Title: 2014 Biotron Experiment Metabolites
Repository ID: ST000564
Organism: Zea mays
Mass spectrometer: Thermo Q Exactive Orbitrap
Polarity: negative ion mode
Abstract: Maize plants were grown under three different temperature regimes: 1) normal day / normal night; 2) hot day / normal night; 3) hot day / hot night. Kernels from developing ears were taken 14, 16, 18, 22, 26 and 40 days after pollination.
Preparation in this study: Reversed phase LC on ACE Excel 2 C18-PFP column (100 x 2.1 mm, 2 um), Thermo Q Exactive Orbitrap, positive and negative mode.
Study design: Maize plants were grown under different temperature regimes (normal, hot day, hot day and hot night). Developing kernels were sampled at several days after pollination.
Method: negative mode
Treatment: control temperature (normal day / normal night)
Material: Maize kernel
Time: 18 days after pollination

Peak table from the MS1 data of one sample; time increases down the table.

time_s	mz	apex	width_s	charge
55	540.067	9.9e4	3	-
55	85.004	8.6e4	2	-
55	196.054	7.9e4	3	-
55	322.044	3.6e4	3	-
55	555.037	2.4e5	3	-
55	797.218	2.2e5	6	-
55	868.232	2.2e5	5	-
55	180.931	1.5e5	3	-
55	819.154	1.5e5	3	-
55	154.062	1.2e5	3	-
55	722.203	1.1e5	4	-
55	158.979	1.1e5	3	-
55	913.252	1.0e5	1	-
55	123.009	9.6e4	7	-
55	594.105	9.4e4	3	-
55	88.004	9.2e4	1	-
55	115.040	8.4e4	4	-
55	703.099	7.8e4	3	-
55	373.135	7.6e4	2	-
55	103.003	7.3e4	2	-
55	342.983	6.3e4	3	-
55	685.099	3.4e4	3	-
55	461.047	4.0e5	4	-
55	71.013	3.0e5	4	-
55	463.045	2.0e5	3	-
55	229.023	1.7e5	3	-
55	299.098	1.2e5	3	-
55	421.006	1.1e5	3	-
55	610.078	1.1e5	3	-
55	425.141	9.8e4	4	-
55	152.978	8.6e4	5	-
55	215.992	6.5e4	3	-
55	557.122	6.3e4	2	-
55	687.125	6.2e4	3	-
55	118.992	3.5e4	6	-
55	190.928	3.3e4	4	-
56	539.063	3.9e5	4	-
56	164.957	2.4e5	7	-
56	517.071	1.6e5	6	-
56	515.221	1.4e5	6	-
56	347.075	1.2e5	3	-
56	110.985	1.1e5	3	-
56	371.137	1.1e5	3	-
56	285.082	1.1e5	3	-
56	328.125	1.0e5	4	-
56	110.025	9.1e4	3	-
56	255.072	8.9e4	4	-
56	575.018	8.9e4	3	-
56	313.125	7.8e4	2	-
56	803.163	7.7e4	2	-
56	199.033	7.2e4	4	-
56	493.058	7.1e4	2	-
56	186.052	6.4e4	2	-
56	103.015	6.3e4	3	-
56	96.009	6.2e4	4	-
56	556.167	6.1e4	4	-
56	881.179	5.8e4	4	-
56	851.147	5.8e4	2	-
56	213.017	5.7e4	4	-
56	222.062	5.3e4	6	-
56	173.093	3.7e4	3	-
56	180.921	3.3e4	2	-
56	325.125	4.0e5	3	1
56	300.130	3.0e5	3	-
56	311.098	2.9e5	8	-
56	369.121	2.0e5	3	-
56	99.008	1.7e5	5	-
56	358.107	1.7e5	6	1
56	284.099	1.6e5	3	-
56	286.115	1.5e5	3	-
56	230.007	1.1e5	4	-
56	113.989	9.3e4	4	-
56	508.076	9.1e4	4	-
56	85.029	8.9e4	3	-
56	405.079	8.8e4	4	-
56	80.974	8.7e4	2	-
56	386.320	7.7e4	3	-
56	112.040	7.5e4	8	-
56	126.020	7.2e4	5	-
56	311.109	7.0e4	2	-
56	531.174	6.9e4	2	-
56	142.998	6.5e4	3	-
56	241.093	6.4e4	3	-
56	391.016	6.0e4	2	-
56	331.124	5.6e4	4	-
56	205.035	5.5e4	6	-
56	251.989	5.4e4	3	-
56	147.043	5.1e4	4	-
56	571.139	2.9e5	3	-
56	279.048	2.8e5	5	-
56	537.148	2.8e5	3	-
56	115.003	2.8e5	3	-
56	298.114	2.7e5	3	-
56	269.088	2.4e5	3	-
56	214.033	2.2e5	5	-
56	171.006	2.2e5	7	-
56	189.004	2.1e5	4	-
56	154.974	1.5e5	5	-
56	367.105	1.4e5	3	-
56	496.128	1.1e5	7	-
56	151.061	1.1e5	2	-
56	275.018	1.1e5	4	-
56	162.982	1.0e5	4	-
56	441.034	9.9e4	3	-
56	168.028	9.6e4	3	-
56	409.074	8.8e4	2	-
56	287.098	8.7e4	3	-
56	148.050	8.6e4	3	-
56	196.947	7.6e4	3	-
56	173.104	7.2e4	3	-
56	164.947	6.9e4	3	-
56	769.187	6.5e4	5	-
56	368.125	6.2e4	2	-
56	529.188	5.9e4	3	-
56	624.094	5.9e4	2	-
56	462.050	5.1e4	3	-
56	181.007	3.3e4	4	-
57	295.065	3.9e5	3	-
57	293.049	3.7e5	4	-
57	510.144	3.7e5	7	-
57	144.030	1.9e5	3	-
57	200.018	1.6e5	7	-
57	461.170	1.4e5	7	-
57	229.012	1.4e5	5	-
57	114.020	1.3e5	9	-
57	281.088	9.0e4	1	-
57	869.236	8.5e4	4	-
57	111.009	8.0e4	4	-
57	426.124	7.3e4	3	-
57	119.054	6.6e4	3	-
57	457.167	6.6e4	2	-
57	115.015	5.7e4	5	-
57	120.038	5.7e4	5	-
57	514.126	5.3e4	2	-
57	123.020	4.9e4	4	-
57	349.072	4.7e4	3	-
57	849.188	4.5e4	4	-
57	445.073	2.0e5	6	-
57	326.109	1.3e5	2	-
57	244.023	1.1e5	5	-
57	257.088	7.4e4	4	-
57	243.039	7.4e4	3	-
57	209.030	7.2e4	2	-
57	174.088	6.5e4	2	-
57	357.000	6.1e4	5	-
57	300.049	4.9e4	3	-
57	102.956	4.8e4	3	-
57	505.178	2.3e5	2	-
57	349.054	1.3e5	8	-
57	838.243	7.3e4	3	-
57	447.070	6.5e4	3	-
57	623.203	6.0e4	2	-
57	312.101	4.8e4	4	-
57	421.076	3.4e4	7	-
57	219.014	3.3e4	4	-
58	277.033	2.5e5	5	-
58	238.892	2.2e5	168	-
58	555.166	2.2e5	6	-
58	127.051	1.4e5	5	-
58	543.109	1.0e5	2	-
58	511.147	8.7e4	5	-
58	386.951	6.6e4	3	-
58	116.035	5.7e4	3	-
58	480.112	5.1e4	4	-
58	213.049	3.2e5	6	-
58	260.026	1.7e5	6	-
58	829.293	1.5e5	6	-
58	262.057	1.4e5	2	-
58	578.131	5.9e4	4	-
58	901.158	5.1e4	5	-
58	453.078	5.0e4	6	-
58	72.992	1.1e5	2	-
58	116.928	1.1e5	6	-
58	714.167	9.2e4	4	-
58	603.144	7.2e4	3	-
58	333.059	3.3e4	5	-
59	323.079	2.2e5	4	-
59	852.259	1.8e5	6	1
59	194.946	1.5e5	6	-
59	903.268	1.2e5	3	-
59	803.180	1.1e5	3	-
59	338.988	1.1e5	7	-
59	318.131	9.5e4	4	-
59	732.710	9.5e4	2	-
59	289.033	6.6e4	6	-
59	528.104	5.8e4	4	-
59	753.218	5.5e4	5	-
59	549.084	3.4e4	8	-
59	537.063	1.2e5	6	-
59	581.073	9.6e4	3	-
59	327.010	7.5e4	6	-
59	98.955	5.7e4	7	-
59	146.938	5.0e4	4	-
59	185.989	3.5e4	3	-
59	855.201	1.9e5	5	1
59	571.127	1.1e5	5	-
59	216.976	8.7e4	2	-
59	318.023	5.1e4	2	-
59	116.071	1.4e5	4	-
59	268.947	6.8e4	3	-
60	88.987	3.7e5	3	-
60	513.085	2.9e5	5	1
60	559.045	1.3e5	6	-
60	596.092	7.3e4	2	-
60	274.025	2.8e5	11	1
60	72.992	2.2e5	3	-
60	230.991	2.2e5	4	-
60	302.049	2.1e5	9	-
60	288.034	1.6e5	5	-
60	321.063	1.4e5	4	-
60	393.044	1.2e5	3	-
60	267.036	9.4e4	4	-
60	776.698	7.1e4	6	-
60	301.065	9.1e4	3	-
60	611.061	8.0e4	3	-
61	252.973	3.7e5	13	-
61	595.089	2.6e5	12	-
61	516.157	1.5e5	10	-
61	669.086	1.1e5	3	-
61	567.053	9.1e4	4	-
61	617.070	8.2e4	4	-
61	306.989	4.9e4	2	-
61	840.233	2.6e5	11	-
61	529.152	2.4e5	8	-
61	111.009	1.2e5	11	-
61	335.059	6.2e4	5	-
61	180.016	5.9e4	5	-
61	305.995	3.9e4	3	-
61	228.064	3.4e4	9	-
61	181.012	2.4e5	13	-
61	78.958	1.2e5	1	-
61	619.103	1.1e5	8	-
63	385.099	9.7e4	5	-
63	841.233	9.3e4	7	-
63	405.079	8.7e4	6	-
63	714.670	6.8e4	2	-
63	861.210	6.1e4	2	-
63	386.917	5.5e4	4	-
63	75.008	3.6e5	1	-
63	136.022	8.5e4	8	-
63	418.128	8.0e4	2	-
63	555.117	7.4e4	3	-
63	277.992	6.3e4	3	-
63	167.046	5.2e4	2	-
63	72.991	4.8e4	4	-
63	498.115	2.1e5	13	1
63	132.854	1.9e5	2	-
63	966.251	5.4e4	2	-
63	110.036	3.6e4	9	-
64	133.173	2.6e5	3	-
64	78.958	9.4e4	2	-
64	606.074	8.7e4	4	-
64	481.977	8.3e4	18	-
64	530.155	5.7e4	4	-
64	75.008	3.2e5	1	-
64	929.144	6.9e4	5	-
64	686.233	5.2e4	4	-
65	524.160	8.7e4	1	-
65	260.965	5.6e4	1	-
65	170.941	4.8e4	3	-
65	533.089	9.5e4	7	-
65	745.110	7.6e4	4	-
65	317.032	7.0e4	2	-
65	273.002	5.5e4	5	-
66	133.054	3.3e5	1	-
66	78.958	7.2e4	3	-
66	287.002	6.6e4	1	-
66	88.012	4.4e4	3	-
66	161.006	1.3e5	12	-
66	311.051	9.8e4	2	-
67	252.963	2.2e5	13	-
67	647.099	1.6e5	9	-
67	689.175	7.4e4	2	-
67	415.026	6.0e4	3	-
67	408.976	4.7e4	5	-
67	72.992	1.4e5	3	-
67	192.970	1.3e5	11	-
67	141.031	5.1e4	4	-
67	196.984	2.2e5	15	-
67	133.048	1.2e5	4	-
67	182.046	8.3e4	3	-
67	136.022	7.0e4	6	-
67	362.966	4.8e4	2	-
67	132.973	4.1e5	2	-
67	154.996	1.9e5	14	-
67	232.939	1.3e5	20	-
67	320.954	1.3e5	7	-
67	217.016	5.9e4	4	-
68	190.973	3.1e5	15	-
68	173.009	2.0e5	7	-
68	529.049	9.8e4	11	-
68	439.005	8.2e4	4	-
68	664.160	6.6e4	5	-
68	861.164	6.5e4	2	-
68	126.031	4.2e4	3	-
68	653.117	3.2e5	8	-
68	72.992	1.5e5	3	-
68	669.082	1.0e5	8	-
68	322.044	8.6e4	11	-
68	445.020	8.5e4	5	-
68	637.183	7.3e4	3	-
68	127.004	6.2e4	4	-
68	347.002	4.7e4	12	-
68	663.070	4.2e4	2	-
68	133.054	3.9e5	4	-
68	132.854	1.9e5	2	-
68	519.048	1.9e5	14	-
68	579.026	1.2e5	21	-
68	499.118	6.5e4	1	-
68	277.991	4.3e4	3	-
69	176.978	1.3e5	15	-
69	675.096	9.9e4	9	-
69	110.024	7.5e4	5	-
69	539.053	5.9e4	4	-
69	439.074	3.4e5	11	-
69	519.094	9.9e4	12	-
69	609.089	5.7e4	4	-
69	555.070	4.9e4	5	-
69	137.024	3.5e4	5	-
69	559.082	1.5e5	14	-
69	767.092	6.0e4	4	-
69	995.231	5.6e4	2	-
69	520.050	5.2e4	4	-
69	655.091	4.2e4	3	-
70	133.173	2.9e5	3	-
70	173.009	2.1e5	18	-
70	607.173	1.8e5	11	-
70	499.090	1.0e5	5	-
70	310.952	8.6e4	8	-
70	126.020	6.1e4	1	-
70	752.214	5.7e4	6	-
70	342.936	4.7e4	3	-
70	105.019	2.1e5	6	-
70	347.023	1.4e5	8	-
70	654.119	8.7e4	8	-
70	194.941	8.7e4	18	-
70	480.077	5.7e4	6	-
70	216.966	2.6e5	25	-
70	803.178	4.1e4	4	-
70	560.086	3.9e4	3	-
70	92.025	3.7e4	2	-
71	565.098	3.0e5	15	1
71	132.983	9.8e4	4	-
71	343.039	5.6e4	7	-
71	310.049	2.7e5	14	-
71	116.071	9.4e4	12	-
71	403.036	5.8e4	8	-
71	627.069	4.7e4	5	-
71	173.045	1.3e5	12	-
71	245.994	5.9e4	6	-
71	695.126	5.9e4	6	-
71	350.987	5.5e4	5	-
71	769.141	5.0e4	7	-
71	737.143	3.5e4	5	-
72	132.975	1.6e5	3	-
72	633.087	4.0e4	9	-
72	271.449	3.6e4	5	-
72	667.150	3.3e4	2	-
72	222.910	4.5e4	9	-
72	487.131	4.1e4	8	-
72	477.036	3.4e4	5	-
72	180.991	3.3e4	6	-
73	101.024	2.7e5	59	-
73	768.137	1.6e5	10	-
73	790.118	6.7e4	7	-
73	635.649	5.1e4	2	-
73	133.047	4.7e4	8	-
73	585.129	1.7e5	10	-
73	404.998	5.7e4	3	-
73	591.076	4.4e4	9	-
73	231.032	7.6e4	6	-
73	582.024	4.0e4	5	-
73	259.007	4.0e4	2	-
73	815.265	3.6e4	3	-
73	194.988	3.3e4	25	-
74	471.065	1.0e5	5	-
74	586.131	5.1e4	8	-
74	175.088	4.0e4	4	-
74	279.035	3.4e4	3	-
74	427.025	1.7e5	11	-
75	610.057	7.3e4	8	-
75	499.129	7.0e4	7	-
75	477.083	5.3e4	8	-
75	590.080	4.4e4	10	-
75	509.019	4.1e4	6	-
75	523.090	3.2e5	10	1
75	441.034	1.0e5	10	-
75	587.030	8.1e4	19	-
75	159.010	4.4e4	11	-
75	174.965	4.4e4	4	-
75	187.036	4.1e5	14	-
75	78.958	4.8e4	5	-
76	118.998	3.0e5	11	-
76	103.003	1.0e5	9	-
76	129.019	9.5e4	1	-
76	149.009	7.1e4	7	-
76	142.996	3.5e4	4	-
76	513.060	3.3e4	6	-
76	175.265	3.9e4	7	-
76	141.031	3.6e4	4	-
